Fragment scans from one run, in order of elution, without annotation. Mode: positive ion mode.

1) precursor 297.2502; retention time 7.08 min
183.143/100%
169.164/33%
95.089/31%
169.127/22%
109.104/20%
81.073/20%
251.243/19%
184.146/10%
121.104/9%
135.120/7%
93.073/6%
79.058/5%
107.089/5%
141.132/5%
67.057/5%
113.063/5%
151.153/5%
123.120/4%
97.103/4%
155.148/4%
83.088/3%
252.246/3%

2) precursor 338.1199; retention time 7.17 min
338.124/100%
277.109/63%
251.091/58%
207.058/58%
105.038/32%
247.093/32%
163.034/31%
321.133/30%
234.185/27%
233.080/26%

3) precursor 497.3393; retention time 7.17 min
497.338/100%
494.330/21%
494.831/15%
495.331/10%
133.091/9%
241.225/7%
89.064/6%
177.118/3%
472.319/3%
85.105/3%
433.204/3%
233.077/2%
451.225/2%
124.088/2%
144.086/1%
71.091/1%
221.145/1%
251.091/1%
73.031/1%
371.217/1%
481.279/1%

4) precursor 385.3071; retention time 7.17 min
385.307/100%
251.088/4%
207.062/3%
277.106/2%
362.241/2%
340.233/2%
109.106/2%
383.248/1%
371.223/1%

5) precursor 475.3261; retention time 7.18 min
473.363/100%
475.324/89%
472.315/26%
472.818/21%
133.091/9%
89.064/7%
177.118/4%
371.224/4%
251.088/3%
85.104/3%
473.816/2%
124.085/2%
144.084/2%

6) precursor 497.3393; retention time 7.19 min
497.339/100%
494.330/21%
494.833/20%
133.091/10%
89.064/8%
495.329/7%
241.226/4%
495.830/3%
433.213/3%
177.117/2%
251.091/2%
289.173/2%
85.106/2%
166.099/2%
494.265/2%
144.083/1%
277.106/1%
221.145/1%
178.122/1%
371.224/1%
111.121/1%
121.108/1%

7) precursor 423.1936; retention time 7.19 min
423.194/100%
301.153/34%
420.296/32%
371.223/24%
353.212/15%
421.296/10%
180.997/6%
302.156/5%
335.200/5%
372.230/5%
133.089/4%
153.001/4%
105.037/4%
324.338/3%
354.212/3%
89.065/3%
134.990/3%
421.255/2%
177.114/2%
121.104/2%

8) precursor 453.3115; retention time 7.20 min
453.310/100%
450.303/49%
450.804/38%
89.064/13%
451.306/11%
133.091/10%
251.089/8%
85.105/6%
428.289/5%
277.104/4%
207.063/4%
371.219/3%
73.031/3%
177.119/3%
233.079/3%
241.229/3%
353.212/3%
289.175/3%
365.159/2%
451.807/2%
157.110/2%
189.050/2%

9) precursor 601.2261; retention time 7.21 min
601.227/100%
381.108/23%
233.086/18%
479.187/11%
382.111/5%
133.091/4%
89.063/3%
599.378/3%
234.089/3%
480.188/3%
177.118/2%
365.150/2%
261.118/2%
163.082/2%
261.232/1%
421.139/1%
409.146/1%
144.083/1%
121.068/1%
383.117/1%
149.064/1%
415.273/1%

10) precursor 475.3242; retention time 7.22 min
475.325/100%
473.363/39%
472.316/36%
472.817/21%
89.063/9%
133.090/7%
177.120/3%
450.301/3%
473.817/3%
277.108/3%
251.090/2%
333.200/2%
450.803/2%
207.061/2%
85.105/2%
124.085/2%
233.079/2%
371.226/2%
449.176/1%
221.146/1%
119.089/1%
87.048/1%

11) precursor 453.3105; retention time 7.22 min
453.310/100%
450.301/53%
450.801/41%
89.063/16%
133.091/11%
451.307/10%
251.089/8%
428.290/6%
277.108/5%
177.120/5%
233.078/4%
163.035/3%
451.802/3%
207.063/3%
159.122/2%
85.106/2%
189.051/2%
241.222/2%
296.197/2%
365.165/2%
271.140/2%
135.084/2%

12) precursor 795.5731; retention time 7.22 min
795.574/100%
793.556/1%
133.091/1%
792.622/1%

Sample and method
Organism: Homo sapiens
Acquired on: maXis
Preparation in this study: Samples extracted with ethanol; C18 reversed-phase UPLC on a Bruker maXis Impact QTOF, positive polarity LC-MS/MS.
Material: oral cavity swab
Clinical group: healthy late preterm infant
Method: C18 RP-UPLC maXis Impact positive mode
Keywords: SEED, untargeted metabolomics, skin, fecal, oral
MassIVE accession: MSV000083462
